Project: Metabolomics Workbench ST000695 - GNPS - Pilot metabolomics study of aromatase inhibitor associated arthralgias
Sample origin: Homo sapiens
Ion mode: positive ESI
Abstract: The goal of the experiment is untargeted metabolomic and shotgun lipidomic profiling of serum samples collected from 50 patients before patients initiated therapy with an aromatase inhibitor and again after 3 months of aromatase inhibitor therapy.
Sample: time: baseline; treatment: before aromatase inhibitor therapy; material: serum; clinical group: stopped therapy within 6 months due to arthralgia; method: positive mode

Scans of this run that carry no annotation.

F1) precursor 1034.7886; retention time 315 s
697.5280(100)  638.4461(17)  698.5208(13)

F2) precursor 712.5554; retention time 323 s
701.5594(100)  664.4667(44)  184.0730(34)  540.4755(27)  518.4912(6)

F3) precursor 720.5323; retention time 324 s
720.5377(100)  621.3528(12)  518.4913(8)  500.4807(7)  690.9974(7)  184.0741(6)  185.0814(4)  280.2654(4)
680.4221(2)  518.4379(2)

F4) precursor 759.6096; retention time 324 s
701.5583(100)  184.0728(26)  759.6084(13)

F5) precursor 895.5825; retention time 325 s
701.5584(100)  184.0730(17)  895.5856(15)

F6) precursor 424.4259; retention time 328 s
59.0638(100)  424.4303(54)  407.3365(25)  239.1514(18)  364.2587(10)  149.0253(8)  407.2530(7)

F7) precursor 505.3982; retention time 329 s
505.4014(100)  59.0627(40)  444.9894(17)  446.9863(9)

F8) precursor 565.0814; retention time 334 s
371.0547(100)  195.0362(28)  329.0102(14)  565.0793(9)  310.9963(6)

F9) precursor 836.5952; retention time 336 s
778.5375(100)  836.5906(22)  184.0733(11)

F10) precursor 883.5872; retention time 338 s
689.5596(100)  883.5776(31)  184.0726(20)

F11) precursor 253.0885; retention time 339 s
195.0371(100)  116.9684(63)  59.0634(41)  253.0922(9)  134.9778(7)

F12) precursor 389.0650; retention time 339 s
195.0363(100)  116.9684(27)  371.0547(21)  389.0644(8)

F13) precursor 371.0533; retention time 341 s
195.0379(100)  371.0538(73)  329.0070(53)  116.9671(27)  310.9840(24)  268.9485(19)  59.0624(18)  311.0028(14)
134.9795(5)

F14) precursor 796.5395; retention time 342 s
796.5471(100)  737.4680(16)  613.4841(11)  738.5406(11)  184.0730(5)  736.5407(5)  701.2853(4)  328.2710(2)
613.4680(1)  738.5944(1)

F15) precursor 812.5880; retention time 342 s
754.5353(100)  812.5869(19)  184.0735(13)

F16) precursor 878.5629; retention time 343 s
878.5676(100)  601.5184(34)  860.5983(16)  536.4978(15)  184.0740(11)  861.5493(7)  518.4885(4)  264.2666(3)
506.4970(2)  860.6654(2)

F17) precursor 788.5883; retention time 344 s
730.5381(100)  788.5861(17)  184.0735(15)

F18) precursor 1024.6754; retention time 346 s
830.5670(100)  1024.6693(63)  1006.6675(49)  520.5121(47)  184.0726(13)  264.2649(12)  730.5620(11)  862.6080(7)
195.0404(7)  538.5228(6)

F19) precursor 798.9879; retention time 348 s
184.0737(100)  411.0594(16)  780.5549(14)  780.6442(12)  605.0876(12)  217.0188(10)  798.9952(10)  782.5608(8)
496.3196(6)  794.4797(6)

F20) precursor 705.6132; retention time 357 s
184.0737(100)  185.0767(42)  186.0781(17)  687.5695(6)

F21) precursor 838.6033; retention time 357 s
780.5544(100)  838.6075(13)  184.0736(12)

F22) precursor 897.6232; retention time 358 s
703.5750(100)  184.0736(19)

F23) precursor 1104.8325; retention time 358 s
703.5781(100)  725.5555(78)  1104.8423(53)  704.5736(40)  726.5660(22)  802.5329(20)  666.4739(18)  184.0725(18)
803.5366(9)  781.5399(8)

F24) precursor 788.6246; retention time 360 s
788.6256(100)  184.0732(20)  647.5025(10)  780.5536(6)  730.5355(4)  782.5685(2)

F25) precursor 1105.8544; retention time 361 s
703.5768(100)  725.5544(95)  704.5745(53)  1105.8386(46)  726.5617(40)  184.0716(27)  782.5652(23)  806.5654(16)
804.5417(16)  666.4829(15)

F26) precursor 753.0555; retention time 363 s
706.5358(100)  184.0743(63)  707.5398(13)  744.5509(10)  725.5492(10)  703.5696(8)  704.5763(7)  753.0587(6)

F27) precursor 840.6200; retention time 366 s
782.5683(100)  840.6174(22)  184.0738(13)

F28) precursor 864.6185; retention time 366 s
806.5669(100)  864.6190(18)  184.0741(10)

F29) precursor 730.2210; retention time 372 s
184.0741(100)  185.0771(9)

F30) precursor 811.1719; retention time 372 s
184.0731(100)  806.5626(89)  185.0773(27)  186.0791(22)  496.3437(15)  550.3228(11)  623.4994(9)  478.3308(7)
124.9986(5)  809.5673(4)

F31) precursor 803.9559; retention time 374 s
783.5723(100)  782.5692(97)  184.0732(55)  784.5723(20)  185.0762(5)

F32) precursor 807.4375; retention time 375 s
184.0732(100)  185.0762(37)  804.9771(13)  125.0003(6)

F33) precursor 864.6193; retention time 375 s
806.5684(100)  864.6194(15)  184.0733(11)

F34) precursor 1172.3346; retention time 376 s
782.5688(100)  1172.3354(62)  804.5527(61)  806.5654(49)  780.5497(48)  758.5729(45)  783.5847(25)  184.0733(19)
732.5666(17)  807.5708(15)

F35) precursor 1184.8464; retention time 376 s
782.5706(100)  806.5686(45)  804.5511(34)  1184.8468(18)  783.5741(17)  805.5561(17)  184.0734(10)  758.5668(6)

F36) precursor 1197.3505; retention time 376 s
806.5682(100)  782.5690(74)  807.5684(22)  804.5430(12)  184.0711(9)  783.5838(8)  1197.3363(8)  784.5742(7)
805.5470(6)  795.5791(5)

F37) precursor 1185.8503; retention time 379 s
782.5664(100)  806.5704(42)  783.5698(35)  807.5746(24)  184.0735(17)  758.5668(14)  1185.8551(12)  832.5784(10)
780.5614(5)  804.5406(5)

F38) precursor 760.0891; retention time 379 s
184.0730(100)  185.0763(30)  125.0003(5)  186.0778(4)

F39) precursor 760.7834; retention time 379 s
184.0729(100)  185.0759(55)  186.0778(29)  758.1316(12)  125.0003(5)

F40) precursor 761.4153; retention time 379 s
184.0736(100)  185.0765(40)  186.0777(26)

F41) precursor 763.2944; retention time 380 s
184.0727(100)  186.0779(72)  185.0774(40)  187.0791(16)  761.5858(10)  761.1412(10)  188.0826(8)  761.1863(6)

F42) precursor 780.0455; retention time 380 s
759.5716(100)  758.5682(70)  184.0735(52)  760.5737(46)  185.0764(6)

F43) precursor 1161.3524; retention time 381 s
782.5673(100)  758.5692(70)  806.5661(12)  759.5726(11)  783.5746(10)  184.0734(9)  1161.3391(6)  780.5490(5)

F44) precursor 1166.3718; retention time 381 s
758.5692(100)  782.5696(48)  759.5720(10)  783.5701(6)  184.0736(5)

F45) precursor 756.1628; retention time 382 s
184.0738(100)  734.5610(4)

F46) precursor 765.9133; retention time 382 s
624.5054(100)  579.5351(33)  580.5365(26)  184.0737(8)  623.5044(8)  625.5110(7)  758.5703(6)  732.5577(4)

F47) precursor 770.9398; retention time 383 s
581.5407(100)  184.0733(20)  580.5364(19)  758.5696(19)  759.5696(15)  579.5365(13)  753.5521(7)  760.5781(6)

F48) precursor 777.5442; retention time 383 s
777.5416(100)  758.5587(16)  502.3289(14)  478.3297(11)  649.4249(6)  759.5768(5)  184.0733(5)  737.4407(5)
575.5068(4)  664.2646(2)

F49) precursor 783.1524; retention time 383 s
184.0732(100)  185.0764(12)

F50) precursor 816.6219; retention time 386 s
758.5686(100)  816.6164(18)  184.0735(16)  808.5839(9)

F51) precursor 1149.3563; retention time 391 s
758.5681(100)  782.5675(32)  759.5771(29)  746.5756(19)  184.0747(14)  784.5746(11)  747.5753(11)  780.5443(7)
732.5664(7)  784.6055(7)

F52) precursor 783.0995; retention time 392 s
184.0738(100)  185.0767(7)  758.5718(5)

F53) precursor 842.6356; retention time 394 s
784.5850(100)  842.6389(15)  184.0737(12)

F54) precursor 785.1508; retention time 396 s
184.0731(100)  185.0762(15)  125.0002(6)  783.0625(4)

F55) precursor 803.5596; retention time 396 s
803.5609(100)  784.5869(23)  184.0728(13)  528.3445(10)  782.5662(10)  478.3261(7)  763.4631(4)  601.5142(4)
785.5750(3)  800.9589(3)

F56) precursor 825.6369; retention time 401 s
767.5769(100)  184.0736(18)  766.5763(6)

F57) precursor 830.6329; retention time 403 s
772.5833(100)  830.6415(27)  184.0730(14)  771.4929(7)  647.4994(5)

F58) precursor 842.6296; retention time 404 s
784.5845(100)  842.6257(28)  184.0735(12)

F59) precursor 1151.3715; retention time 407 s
760.5826(100)  782.5669(98)  1151.3663(30)  761.5903(22)  783.5686(13)  184.0731(11)  723.4950(7)  762.5919(6)
746.5938(5)

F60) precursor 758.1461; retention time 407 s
184.0734(100)

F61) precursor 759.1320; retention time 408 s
184.0735(100)  185.0764(11)

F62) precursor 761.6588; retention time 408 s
184.0731(100)  185.0758(37)  759.1456(22)  125.0004(10)  184.9624(7)  497.3435(5)  86.0981(4)  184.8498(4)

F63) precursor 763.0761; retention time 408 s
184.0735(100)  185.0766(33)  186.0780(13)

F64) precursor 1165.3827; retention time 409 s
760.5829(100)  810.5997(50)  761.5848(19)  184.0722(7)  811.6068(6)

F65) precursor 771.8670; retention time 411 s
184.0736(100)  760.5838(64)  761.5888(17)  185.0764(13)  723.4940(9)  599.5028(7)  763.5917(5)  762.5901(4)

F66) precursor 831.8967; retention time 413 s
810.5973(100)  811.6013(89)  184.0731(42)  812.6084(11)  786.6014(5)  185.0765(4)

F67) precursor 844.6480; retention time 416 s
786.6020(100)  844.6505(17)  184.0738(12)

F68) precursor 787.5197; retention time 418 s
184.0730(100)  185.0757(34)  785.0743(20)  125.0003(9)  184.9620(6)  525.3730(4)

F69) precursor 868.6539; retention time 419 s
810.5989(100)  868.6513(16)  184.0732(11)

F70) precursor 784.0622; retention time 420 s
184.0733(100)  762.5850(8)  761.5877(6)  760.5873(6)  185.0763(4)  763.5922(4)

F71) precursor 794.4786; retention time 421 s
786.5985(100)  184.0732(68)  760.5817(15)  653.5401(14)  761.5831(8)  784.5856(6)

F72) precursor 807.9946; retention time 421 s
787.6022(100)  786.5989(93)  184.0734(58)  788.6049(28)  185.0760(5)

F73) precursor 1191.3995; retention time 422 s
786.6005(100)  810.5991(47)  787.6009(21)  809.5841(8)  808.5817(7)  184.0737(7)  811.6030(7)  1191.3898(6)

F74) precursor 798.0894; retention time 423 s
786.5989(100)  787.6039(77)  184.0731(73)  798.0916(22)  749.5085(14)  750.5098(12)  625.5187(11)  626.5178(7)
788.6000(7)  185.0763(6)

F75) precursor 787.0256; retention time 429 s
184.0732(100)  784.0677(5)  125.0001(5)

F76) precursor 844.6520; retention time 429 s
786.6006(100)  844.6531(17)  184.0735(11)

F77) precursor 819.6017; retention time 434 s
819.6095(100)  761.5873(47)  184.0733(18)  760.5618(7)  812.6151(4)  810.6116(2)  185.0774(2)

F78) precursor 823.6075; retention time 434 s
184.0737(100)  812.6140(60)  185.0766(11)  813.6252(10)  775.5170(8)  814.6229(6)

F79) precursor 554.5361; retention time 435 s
536.5323(100)  265.2717(36)  264.2695(19)  266.2768(18)  554.5429(14)  518.5215(10)  283.2829(4)

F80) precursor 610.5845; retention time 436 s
610.5890(100)  59.0629(18)  575.4941(10)  534.5231(4)  264.2700(2)  593.5038(2)  338.2743(1)  313.2657(1)
552.5399(1)  311.2594(1)

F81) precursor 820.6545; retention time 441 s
762.5989(100)  184.0733(28)

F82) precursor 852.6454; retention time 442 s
794.6032(100)  852.6398(64)  184.0723(19)

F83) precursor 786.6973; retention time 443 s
184.0737(100)  185.0770(29)  768.6442(9)  784.1173(7)  125.0006(4)

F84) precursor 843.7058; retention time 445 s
785.6490(100)  184.0742(18)  843.6964(13)

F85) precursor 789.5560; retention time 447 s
184.0734(100)  185.0765(40)  787.0848(14)  125.0005(6)

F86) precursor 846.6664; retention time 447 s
788.6154(100)  846.6640(17)  184.0739(11)

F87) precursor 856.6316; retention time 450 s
856.6429(100)  798.6326(13)  184.0738(13)  797.6233(1)  853.8912(1)

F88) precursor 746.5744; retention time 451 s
605.5497(100)  746.5840(96)  184.0739(10)

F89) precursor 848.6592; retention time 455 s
848.6534(100)  790.6227(31)  184.0733(15)  789.6188(4)

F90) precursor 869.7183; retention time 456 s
811.6682(100)  811.6015(17)  184.0735(15)  869.7177(12)

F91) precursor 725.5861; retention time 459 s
725.5802(100)  59.0630(10)  708.4913(6)  652.4220(5)  666.5106(4)  666.4706(4)  667.2242(3)  667.2523(3)
542.4866(2)  665.4350(2)

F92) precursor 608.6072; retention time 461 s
608.6033(100)  496.2656(78)  552.3314(59)  59.0625(26)  551.3261(23)  573.4809(18)  495.2721(17)  440.1980(17)
550.5674(11)  440.2086(9)

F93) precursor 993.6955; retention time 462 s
799.6685(100)  993.6968(21)  184.0731(12)

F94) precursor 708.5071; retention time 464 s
708.5109(100)  663.4538(69)  607.3900(34)  551.3266(27)  495.2659(20)  667.2310(15)  439.2014(5)

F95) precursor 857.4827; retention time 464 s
799.6660(100)  857.4809(79)  195.0359(41)  184.0731(18)

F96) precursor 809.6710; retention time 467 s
750.5769(100)  626.5840(54)

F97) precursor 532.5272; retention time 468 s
532.5261(100)  151.0965(48)  333.3009(10)  89.0591(9)  435.3814(3)  515.3569(2)  165.0921(2)

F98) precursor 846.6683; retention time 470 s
788.6667(100)  184.0733(17)  787.6679(5)

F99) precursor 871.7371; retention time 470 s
813.6827(100)  184.0739(17)  871.7361(13)

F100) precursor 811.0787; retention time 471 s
751.5797(100)  627.5870(60)  184.0731(56)  752.5797(15)  787.6682(8)  750.5746(8)  628.5944(8)  626.5856(5)
786.6019(5)  605.5945(4)

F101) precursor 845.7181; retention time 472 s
787.6656(100)  184.0736(18)  845.7177(13)

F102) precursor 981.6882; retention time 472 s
787.6671(100)  981.6965(18)  184.0734(13)

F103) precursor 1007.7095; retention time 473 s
813.6830(100)  1007.7125(20)  184.0735(12)

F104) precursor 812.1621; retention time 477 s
793.6729(100)  184.0734(98)  810.6490(45)  788.6773(42)  787.6757(40)  809.6469(36)  794.6743(33)  631.6155(31)
264.2687(25)  812.1633(25)

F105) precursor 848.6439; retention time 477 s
848.6547(100)  790.6317(36)  184.0725(18)

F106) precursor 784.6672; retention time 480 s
766.6516(100)  604.5967(47)  784.6558(39)  184.0730(33)  264.2682(20)  586.5886(11)  236.2366(6)  622.6094(6)

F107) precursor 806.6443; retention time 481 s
806.6400(100)  184.0730(38)  748.6183(17)  361.2761(6)  623.4973(5)  747.4852(5)  387.2884(4)  446.3393(3)
665.5862(3)  747.5159(2)

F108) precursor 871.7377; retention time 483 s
813.6829(100)  871.7347(14)  184.0729(14)

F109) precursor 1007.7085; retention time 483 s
813.6827(100)  1007.7112(19)  184.0729(11)

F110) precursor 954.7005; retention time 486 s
760.5842(100)  954.6929(39)  184.0731(10)

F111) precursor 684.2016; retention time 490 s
684.2023(100)  429.0879(26)  341.0176(17)  355.0698(11)  221.0837(4)  281.0514(3)  400.9835(3)  359.0257(2)
266.9988(2)  207.0318(1)

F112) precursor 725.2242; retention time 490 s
725.2266(100)  643.5255(31)  59.0619(30)  643.5578(8)  603.0195(8)  603.0392(8)  560.9996(7)  341.0210(2)

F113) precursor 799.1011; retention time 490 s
780.6680(100)  618.6165(55)  264.2682(40)  600.6057(15)  781.6777(15)  411.0469(7)  619.6120(6)  636.6221(5)
282.2780(4)

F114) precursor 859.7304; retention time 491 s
801.6824(100)  859.7325(16)  184.0731(16)

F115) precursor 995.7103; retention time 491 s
801.6819(100)  995.7141(20)  184.0733(13)

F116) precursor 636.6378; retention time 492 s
636.6406(100)  601.5163(18)  59.0631(14)  618.6180(11)  339.2888(4)  337.2781(3)  264.2688(3)  619.5254(3)
311.2601(2)  472.9547(2)

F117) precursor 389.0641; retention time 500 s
195.0363(100)  116.9681(26)  371.0547(19)  389.0647(6)

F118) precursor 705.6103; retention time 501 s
184.0727(100)  59.0641(86)  670.5416(76)  688.5552(66)  687.4738(29)  688.4923(26)  642.6020(25)  629.5734(25)
195.0359(20)  185.0747(19)
